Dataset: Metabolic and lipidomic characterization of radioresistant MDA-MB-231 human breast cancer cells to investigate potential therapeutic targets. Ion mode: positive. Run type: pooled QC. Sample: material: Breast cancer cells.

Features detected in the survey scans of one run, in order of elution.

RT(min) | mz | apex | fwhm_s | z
1.48 | 793.2 | 1.4e4 | 4 | -
1.48 | 599.2 | 1.3e4 | 2 | -
1.48 | 960.0 | 1.3e4 | 1 | -
1.48 | 1180.7 | 1.2e4 | 1 | -
1.48 | 595.8 | 2.1e4 | 7 | -
1.48 | 985.8 | 2.0e4 | 3 | -
1.48 | 719.6 | 1.9e4 | 7 | -
1.48 | 693.1 | 1.6e4 | 1 | -
1.48 | 773.7 | 1.4e4 | 2 | -
1.48 | 770.5 | 1.2e4 | 4 | -
1.48 | 984.2 | 1.2e4 | 2 | -
1.48 | 690.2 | 1.1e4 | 3 | -
1.49 | 1039.1 | 2.0e4 | 2 | 1
1.49 | 704.4 | 1.8e4 | 7 | -
1.49 | 600.6 | 1.6e4 | 8 | -
1.49 | 677.0 | 1.4e4 | 10 | -
1.49 | 792.0 | 1.3e4 | 1 | -
1.49 | 983.5 | 1.2e4 | 3 | -
1.49 | 1058.8 | 1.2e4 | 1 | -
1.49 | 639.9 | 1.2e4 | 4 | -
1.49 | 606.2 | 1.1e4 | 1 | -
1.49 | 758.1 | 2.3e4 | 2 | -
1.49 | 718.4 | 2.1e4 | 6 | -
1.49 | 630.5 | 1.7e4 | 3 | -
1.49 | 1041.6 | 1.6e4 | 6 | 1
1.49 | 642.9 | 1.6e4 | 1 | -
1.49 | 669.1 | 1.5e4 | 1 | -
1.49 | 565.4 | 1.5e4 | 1 | -
1.49 | 1015.3 | 1.4e4 | 5 | 1
1.49 | 575.2 | 1.2e4 | 1 | -
1.49 | 750.2 | 1.1e4 | 1 | -
1.49 | 1019.3 | 1.1e4 | 1 | -
1.49 | 734.7 | 2.3e4 | 1 | -
1.49 | 747.5 | 2.1e4 | 7 | -
1.49 | 794.4 | 1.9e4 | 5 | -
1.49 | 1037.1 | 1.9e4 | 7 | -
1.49 | 833.9 | 1.8e4 | 2 | -
1.49 | 826.1 | 1.5e4 | 4 | -
1.49 | 986.6 | 1.4e4 | 1 | -
1.49 | 677.2 | 1.4e4 | 3 | -
1.49 | 797.0 | 1.3e4 | 1 | -
1.49 | 780.4 | 1.3e4 | 4 | -
1.49 | 749.5 | 1.2e4 | 4 | -
1.49 | 1055.4 | 1.2e4 | 1 | 1
1.49 | 843.4 | 1.2e4 | 1 | -
1.49 | 658.2 | 1.1e4 | 1 | -
1.49 | 1035.4 | 2.2e4 | 3 | 1
1.49 | 624.9 | 1.7e4 | 3 | -
1.49 | 812.4 | 1.7e4 | 8 | -
1.49 | 823.0 | 1.7e4 | 3 | -
1.49 | 768.3 | 1.6e4 | 1 | -
1.49 | 1031.7 | 1.6e4 | 3 | -
1.49 | 642.0 | 1.4e4 | 3 | -
1.49 | 1034.0 | 1.4e4 | 8 | -
1.49 | 623.9 | 1.4e4 | 5 | -
1.49 | 876.5 | 1.2e4 | 5 | -
1.49 | 1087.8 | 1.2e4 | 1 | 1
1.49 | 655.0 | 1.1e4 | 1 | -
1.49 | 824.9 | 1.8e4 | 7 | -
1.49 | 522.1 | 1.4e4 | 7 | -
1.49 | 1053.5 | 1.2e4 | 1 | -
1.49 | 722.4 | 1.2e4 | 3 | -
1.49 | 1086.9 | 1.1e4 | 1 | -
1.49 | 906.0 | 1.1e4 | 2 | -
1.49 | 639.5 | 1.1e4 | 2 | -
1.50 | 613.9 | 2.0e4 | 10 | -
1.50 | 812.5 | 1.9e4 | 7 | -
1.50 | 811.8 | 1.4e4 | 1 | -
1.50 | 756.6 | 1.3e4 | 1 | -
1.50 | 778.4 | 1.3e4 | 4 | -
1.50 | 1071.6 | 1.2e4 | 1 | -
1.50 | 534.8 | 1.2e4 | 1 | -
1.50 | 1027.8 | 1.1e4 | 1 | -
1.50 | 784.1 | 1.8e4 | 1 | -
1.50 | 783.0 | 1.6e4 | 1 | -
1.50 | 1070.0 | 1.5e4 | 3 | -
1.50 | 944.2 | 1.4e4 | 6 | -
1.50 | 1044.8 | 1.1e4 | 3 | -
1.50 | 564.4 | 1.9e4 | 1 | -
1.50 | 824.6 | 1.9e4 | 5 | -
1.50 | 1168.2 | 1.7e4 | 10 | -
1.50 | 832.2 | 1.6e4 | 2 | -
1.50 | 744.4 | 1.5e4 | 3 | -
1.50 | 793.4 | 1.4e4 | 4 | -
1.50 | 1028.8 | 1.3e4 | 1 | -
1.50 | 1038.7 | 1.3e4 | 1 | -
1.50 | 832.0 | 2.2e4 | 9 | -
1.50 | 823.7 | 2.0e4 | 5 | -
1.50 | 776.3 | 1.9e4 | 2 | -
1.50 | 767.4 | 1.2e4 | 2 | -
1.50 | 585.7 | 1.2e4 | 2 | -
1.50 | 601.0 | 1.1e4 | 4 | -
1.50 | 694.0 | 1.1e4 | 2 | -
1.50 | 826.1 | 1.5e4 | 7 | -
1.50 | 840.2 | 1.5e4 | 1 | -
1.50 | 640.8 | 1.4e4 | 2 | -
1.50 | 707.5 | 1.4e4 | 4 | -
1.50 | 680.1 | 1.3e4 | 3 | -
1.50 | 719.3 | 1.3e4 | 3 | -
1.50 | 623.7 | 1.3e4 | 5 | -
